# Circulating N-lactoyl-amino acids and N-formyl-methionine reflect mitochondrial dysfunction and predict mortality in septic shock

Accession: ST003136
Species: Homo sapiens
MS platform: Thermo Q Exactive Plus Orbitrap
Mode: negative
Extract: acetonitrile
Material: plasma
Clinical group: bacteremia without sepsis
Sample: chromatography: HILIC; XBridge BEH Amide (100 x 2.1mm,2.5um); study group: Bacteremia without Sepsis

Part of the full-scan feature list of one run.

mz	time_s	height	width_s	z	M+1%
105.019	339	3.6e5	6	-	-
160.949	339	2.6e5	8	-	-
191.056	339	2.3e5	8	-	-
197.055	339	1.7e5	6	-	-
95.986	339	1.3e5	6	-	-
334.838	339	1.2e5	5	-	-
293.176	339	5.5e4	6	-	-
117.019	340	7.3e5	4	-	-
336.971	342	8.5e5	3	-	-
196.983	342	8.0e5	3	-	-
508.964	343	6.2e5	6	-	-
426.961	343	4.5e5	3	-	-
255.056	343	3.4e5	8	-	-
590.968	344	8.3e5	6	-	-
524.996	344	4.9e5	8	-	-
124.007	344	2.2e5	13	-	-
116.972	345	7.8e5	34	-	-
170.043	345	6.5e5	7	-	-
732.056	345	5.7e5	5	-	-
836.976	345	2.4e5	10	-	-
732.017	345	2.0e5	7	-	-
79.451	345	1.9e5	5	-	-
623.982	345	1.9e5	9	-	-
140.992	346	8.0e5	6	-	-
650.053	346	7.6e5	6	-	-
127.997	346	7.6e5	16	-	-
648.046	346	7.5e5	5	-	-
70.340	346	7.2e5	6	-	-
754.974	346	4.6e5	9	-	-
97.027	346	3.1e5	9	-	-
914.986	346	2.9e5	9	-	-
360.027	346	2.8e5	7	-	-
554.040	346	2.6e5	23	-	-
850.525	346	2.4e5	8	-	-
222.982	346	2.0e5	16	-	-
140.108	347	5.8e5	11	-	-
141.935	347	5.8e5	20	-	-
444.036	347	1.8e5	5	-	-
109.986	347	1.4e5	13	-	-
141.004	348	8.2e5	28	-	-
155.033	348	4.1e5	37	-	-
305.052	348	3.4e5	30	-	-
891.024	348	3.1e5	16	-	-
891.524	348	1.6e5	13	-	-
223.029	350	8.0e5	33	-	-
809.022	350	5.8e5	9	-	-
799.046	350	3.6e5	31	-	-
174.037	350	3.1e5	15	-	-
469.001	350	3.0e5	14	-	-
955.985	350	2.5e5	15	-	-
387.278	350	1.9e5	10	-	-
181.014	350	1.9e5	13	-	-
768.522	350	1.9e5	9	-	-
305.047	351	6.5e5	33	-	-
768.020	351	5.7e5	20	-	-
106.986	351	4.3e5	36	-	-
986.011	351	3.2e5	15	-	-
944.008	351	2.4e5	11	-	-
374.015	351	1.5e5	7	-	-
88.563	351	1.3e5	13	-	-
121.044	352	4.9e5	3	-	-
880.047	352	4.8e5	18	-	-
222.908	352	3.7e5	14	-	-
304.844	352	3.7e5	11	-	-
932.026	352	3.7e5	9	-	-
838.042	352	3.0e5	31	2	94
862.506	352	2.8e5	10	-	-
386.771	352	2.7e5	9	-	-
821.503	352	2.7e5	15	-	-
280.979	352	2.5e5	17	-	-
698.024	352	2.2e5	7	-	-
920.547	352	2.2e5	17	-	-
73.002	352	2.0e5	11	-	-
616.998	352	1.8e5	15	-	-
305.206	352	1.8e5	7	-	-
850.023	353	5.3e5	17	-	-
645.016	353	2.9e5	13	-	-
962.049	353	2.8e5	17	-	-
118.969	353	2.5e5	18	-	-
495.056	354	6.5e5	6	-	-
577.059	354	6.4e5	5	-	-
128.035	354	6.4e5	6	-	-
387.006	354	5.6e5	13	-	-
801.087	354	5.3e5	6	-	-
142.014	354	2.4e5	20	-	-
701.022	354	2.0e5	25	-	-
879.546	355	2.7e5	14	-	-
619.019	356	3.7e5	28	-	-
81.991	356	3.7e5	31	-	-
128.005	356	3.3e5	36	-	-
305.199	356	3.3e5	18	-	-
183.014	356	3.0e5	36	-	-
223.131	356	3.0e5	24	-	-
87.009	356	1.8e5	10	-	-
318.068	358	2.2e5	10	-	-
781.003	358	2.2e5	9	-	-
115.076	358	1.3e5	8	-	-
691.193	358	1.1e5	13	-	-
517.061	359	8.7e5	6	-	-
432.048	359	8.2e5	6	-	-
514.050	359	5.0e5	5	-	-
599.064	359	4.7e5	7	-	-
885.964	359	4.0e5	10	-	-
681.067	359	3.4e5	5	-	-
208.020	359	2.3e5	6	-	-
763.069	359	2.3e5	6	-	-
207.008	359	1.8e5	17	-	-
96.009	359	1.8e5	16	-	-
211.030	360	3.9e5	6	-	-
113.036	360	3.2e5	5	-	-
293.034	360	3.0e5	6	-	-
596.054	360	3.0e5	5	-	-
286.974	360	2.8e5	11	-	-
457.040	360	2.3e5	6	-	-
678.057	360	1.9e5	5	-	-
312.822	360	1.4e5	9	-	-
88.563	360	1.4e5	11	-	-
295.052	361	4.5e5	7	-	-
126.017	361	2.1e5	16	-	-
141.029	362	7.1e5	34	-	-
377.055	362	3.1e5	9	-	-
595.491	362	1.5e5	5	-	-
546.475	362	1.2e5	9	-	-
193.035	363	7.3e5	5	-	-
319.052	363	7.0e5	5	-	-
275.039	363	3.5e5	7	-	-
141.063	363	2.5e5	6	-	-
140.009	363	2.5e5	31	-	-
113.024	363	1.6e5	11	-	-
790.936	364	2.2e5	5	-	-
228.049	366	8.7e5	3	-	-
174.088	366	7.9e5	6	-	-
332.034	366	6.4e5	5	-	-
545.973	366	4.8e5	6	-	-
168.078	366	3.8e5	7	-	-
338.094	366	3.1e5	5	-	-
250.081	366	2.8e5	9	-	-
722.461	366	1.5e5	15	-	-
131.083	367	6.9e5	5	-	-
70.340	367	6.1e5	10	-	-
414.037	367	4.3e5	5	-	-
328.000	367	1.6e5	10	-	-
126.006	368	2.3e5	34	-	-
802.953	368	2.0e5	21	-	-
616.496	369	7.0e5	7	-	-
680.957	369	6.8e5	22	-	-
411.991	369	6.2e5	15	1	31
594.990	369	4.9e5	28	-	-
553.012	369	4.6e5	16	-	-
628.478	369	4.4e5	6	-	-
97.027	369	4.0e5	28	-	-
966.957	369	2.4e5	20	-	-
174.037	369	2.1e5	17	-	-
565.969	369	2.1e5	20	-	-
141.040	370	7.7e5	11	-	-
833.484	370	4.7e5	11	-	-
721.958	370	3.8e5	18	-	-
387.060	370	3.8e5	31	-	-
792.483	370	3.2e5	11	-	-
927.969	370	3.2e5	13	-	-
576.998	370	3.0e5	32	-	-
181.013	370	2.9e5	9	-	-
770.975	370	2.7e5	13	-	-
874.486	370	2.1e5	11	-	-
222.983	370	1.9e5	13	-	-
124.998	370	1.6e5	24	-	-
127.997	371	7.0e5	17	-	-
688.973	371	4.4e5	13	-	-
729.974	371	4.3e5	8	-	-
932.025	371	3.3e5	7	-	-
616.020	371	3.2e5	32	-	-
821.504	371	2.8e5	11	-	-
676.992	371	2.7e5	11	-	-
280.979	371	2.0e5	8	-	-
125.993	371	1.7e5	8	-	-
70.451	371	1.4e5	28	-	-
727.019	373	8.1e5	8	-	-
533.992	373	6.9e5	10	-	-
739.501	373	5.6e5	9	-	-
575.495	373	5.3e5	8	-	-
657.498	373	5.3e5	32	-	-
873.984	373	5.2e5	8	-	-
635.991	373	4.8e5	11	-	-
751.481	373	4.4e5	9	-	-
920.045	373	4.2e5	9	-	-
647.972	373	3.6e5	15	-	-
897.508	373	3.0e5	33	-	-
606.971	373	3.0e5	14	-	-
862.505	373	2.8e5	9	-	-
763.462	373	2.4e5	15	-	-
973.027	373	2.4e5	6	-	-
955.987	373	2.3e5	8	-	-
897.945	373	2.0e5	13	-	-
82.114	373	1.9e5	30	-	-
88.563	373	1.8e5	6	-	-
292.011	373	1.8e5	17	-	-
387.286	373	1.7e5	6	-	-
70.340	374	8.8e5	7	-	-
696.989	374	8.8e5	24	-	-
778.992	374	8.0e5	11	-	-
686.017	374	7.7e5	8	-	-
586.974	374	7.3e5	16	2	36
534.016	374	6.6e5	10	-	-
862.002	374	6.6e5	8	-	-
850.023	374	6.5e5	8	-	-
537.017	374	6.5e5	13	-	-
809.021	374	6.3e5	8	2	51
768.020	374	5.9e5	7	2	48
832.983	374	5.8e5	10	-	-
860.995	374	5.4e5	11	-	-
76.257	374	4.9e5	34	-	-
79.451	374	4.8e5	10	-	-
803.961	374	4.4e5	17	-	-
780.503	374	3.7e5	13	2	68
727.520	374	3.5e5	6	-	-
73.002	374	3.1e5	7	-	-
96.759	374	3.1e5	10	-	-
639.956	374	2.8e5	14	-	-
354.016	374	2.7e5	7	-	-
673.028	374	2.5e5	9	-	-
856.943	374	2.4e5	10	-	-
117.259	374	1.9e5	32	-	-
681.961	374	1.9e5	14	-	-
226.027	374	1.6e5	13	-	-
248.973	374	1.5e5	29	-	-
532.983	375	8.6e5	26	-	-
113.993	375	5.1e5	34	-	-
413.170	375	4.9e5	5	-	-
553.988	375	4.7e5	14	-	-
884.956	375	3.7e5	21	-	-
108.007	375	2.2e5	30	-	-
360.989	375	2.2e5	5	-	-
450.980	376	7.4e5	24	-	-
598.955	376	3.3e5	21	-	-
368.976	377	7.0e5	15	-	-
286.974	377	6.6e5	5	-	-
164.978	377	3.6e5	5	-	-
516.952	377	1.5e5	6	-	-
101.011	377	1.1e5	3	-	-
204.970	378	7.8e5	14	-	-
165.040	378	7.8e5	14	-	-
168.078	378	7.8e5	8	-	-
104.036	378	7.2e5	7	-	-
118.051	378	5.2e5	3	-	-
193.035	378	4.9e5	3	-	-
347.003	378	3.6e5	8	-	-
215.033	378	2.4e5	3	-	-
113.024	378	1.3e5	31	-	-
72.993	378	1.2e5	14	-	-
127.051	378	1.1e5	8	-	-
113.036	378	1.0e5	13	-	-
95.980	378	8.8e4	5	-	-
115.040	378	8.7e4	24	-	-
84.009	378	8.3e4	6	-	-
769.012	378	6.8e4	7	-	-
238.093	378	4.8e4	22	-	-
581.044	379	6.5e5	6	1	37
166.984	379	4.8e5	7	-	-
131.046	379	4.2e5	8	-	-
157.523	379	3.0e5	5	-	-
457.030	379	2.9e5	5	1	28
117.016	379	2.5e5	7	-	-
539.033	379	2.4e5	5	-	-
128.035	379	1.8e5	9	-	-
131.035	379	1.7e5	16	-	-
341.109	379	1.6e5	6	-	-
293.176	379	1.6e5	6	-	-
158.939	379	1.6e5	5	-	-
348.999	379	1.5e5	5	-	-
115.004	379	1.3e5	16	-	-
253.032	379	9.6e4	5	-	-
163.025	379	9.1e4	5	-	-
197.093	379	8.8e4	5	-	-
111.020	379	8.1e4	23	-	-
316.115	379	7.8e4	5	-	-
143.035	379	7.7e4	11	-	-
228.024	379	7.6e4	5	-	-
391.001	379	6.8e4	7	-	-
76.032	379	5.9e4	17	-	-
269.063	379	4.5e4	5	-	-
120.057	379	4.4e4	22	-	-
671.077	381	7.9e5	5	1	46
132.030	381	6.5e5	6	-	-
693.058	381	6.0e5	5	1	49
166.015	381	5.3e5	5	-	-
395.056	381	3.6e5	5	-	-
215.067	381	3.6e5	5	-	-
261.073	381	3.5e5	5	-	-
135.027	381	3.2e5	7	-	-
122.025	381	3.1e5	6	-	-
431.022	381	2.7e5	5	-	-
351.009	381	2.5e5	5	-	-
227.104	381	2.3e5	6	-	-
190.036	381	2.1e5	5	-	-
247.093	381	2.0e5	5	-	-
201.025	381	1.8e5	6	-	-
78.265	381	1.7e5	5	-	-
733.050	381	1.6e5	5	-	-
310.054	381	1.2e5	5	-	-
221.067	381	1.2e5	20	-	-
102.056	381	1.2e5	6	-	-
355.088	381	1.1e5	4	-	-
110.009	381	1.1e5	5	-	-
115.076	381	1.0e5	311	-	-
160.061	381	9.6e4	5	-	-
175.072	381	9.6e4	5	-	-
136.991	381	5.8e4	21	-	-
112.040	381	5.8e4	6	-	-
201.088	381	5.7e4	5	-	-
92.043	381	4.9e4	6	-	-
88.004	381	4.4e4	8	-	-
515.015	381	4.4e4	5	-	-
186.077	381	3.6e4	11	-	-
83.014	381	2.9e4	11	-	-
90.019	382	1.0e5	24	-	-
376.118	382	8.2e4	7	-	-
187.025	382	4.9e4	6	-	-
396.115	383	3.7e5	4	-	-
445.092	383	3.6e5	6	-	-
176.044	383	9.1e4	12	-	-
103.004	383	7.2e4	22	-	-
116.035	383	6.9e4	23	-	-
94.005	383	3.8e4	18	-	-
125.036	383	3.5e4	10	-	-
94.981	384	6.9e5	10	-	-
112.937	384	5.0e5	6	-	-
140.962	384	2.3e5	4	-	-
126.905	384	1.1e5	24	-	-
71.014	384	1.0e5	18	-	-
162.960	384	8.6e4	12	-	-
109.041	384	8.0e4	21	-	-
100.004	384	4.9e4	22	-	-
106.059	384	4.0e4	19	-	-
100.986	385	8.1e5	17	-	-
270.942	385	2.2e5	10	-	-
91.030	385	2.0e5	37	-	-
101.981	385	5.0e4	9	-	-
122.968	385	4.4e4	7	-	-
229.966	385	3.8e4	7	-	-
166.062	385	3.4e4	7	-	-
92.035	387	8.3e5	19	-	-
83.025	387	7.7e5	13	-	-
233.078	387	5.0e5	6	1	7
352.945	387	2.0e5	10	-	-
255.060	387	1.8e5	6	-	-
434.948	387	1.8e5	9	-	-
508.218	387	1.3e5	9	-	-
182.989	387	1.2e5	14	-	-
532.983	387	1.2e5	9	-	-
335.139	387	1.1e5	7	-	-
310.935	387	1.0e5	9	-	-
435.152	387	1.0e5	11	-	-
178.072	387	9.7e4	7	-	-
540.913	387	9.4e4	7	-	-
188.939	387	9.0e4	10	-	-
255.048	387	8.4e4	6	-	-
146.025	387	7.6e4	21	-	-
458.910	387	7.1e4	7	-	-
556.944	387	6.6e4	7	-	-
277.042	387	6.0e4	6	-	-
227.087	387	5.5e4	22	-	-
622.916	387	4.4e4	7	-	-
580.905	387	4.3e4	7	-	-
110.036	387	4.0e4	13	-	-
646.877	387	3.8e4	7	-	-
122.036	387	3.6e4	11	-	-
662.909	387	3.4e4	6	-	-
128.005	387	3.3e4	6	-	-
126.031	387	3.1e4	9	-	-
416.899	387	3.0e4	5	-	-
353.149	388	7.3e5	12	-	-
185.076	388	4.9e5	9	-	-
105.038	388	2.5e5	13	-	-
229.093	388	2.3e5	12	-	-
416.145	388	2.2e5	6	-	-
118.041	388	1.4e5	22	-	-
389.126	388	1.4e5	10	-	-
171.041	388	1.2e5	7	-	-
392.938	388	1.1e5	12	-	-
474.941	388	1.0e5	7	-	-
352.146	388	9.9e4	7	-	-
285.989	388	9.6e4	9	-	-
123.048	388	7.1e4	16	-	-
460.161	388	5.3e4	7	-	-
220.944	388	5.0e4	9	-	-
376.907	388	4.8e4	7	-	-
228.932	388	4.7e4	7	-	-
184.073	388	4.6e4	6	-	-
614.986	388	3.9e4	7	-	-
183.016	388	3.9e4	9	-	-
499.218	388	3.9e4	9	-	-
302.948	388	3.7e4	7	-	-
638.947	388	3.5e4	6	-	-
498.902	388	3.3e4	6	-	-
384.951	388	3.1e4	6	-	-
244.094	388	3.1e4	5	-	-
294.903	388	3.1e4	6	-	-
134.047	388	3.0e4	16	-	-
171.103	388	2.9e4	5	-	-
172.958	389	8.9e5	9	-	-
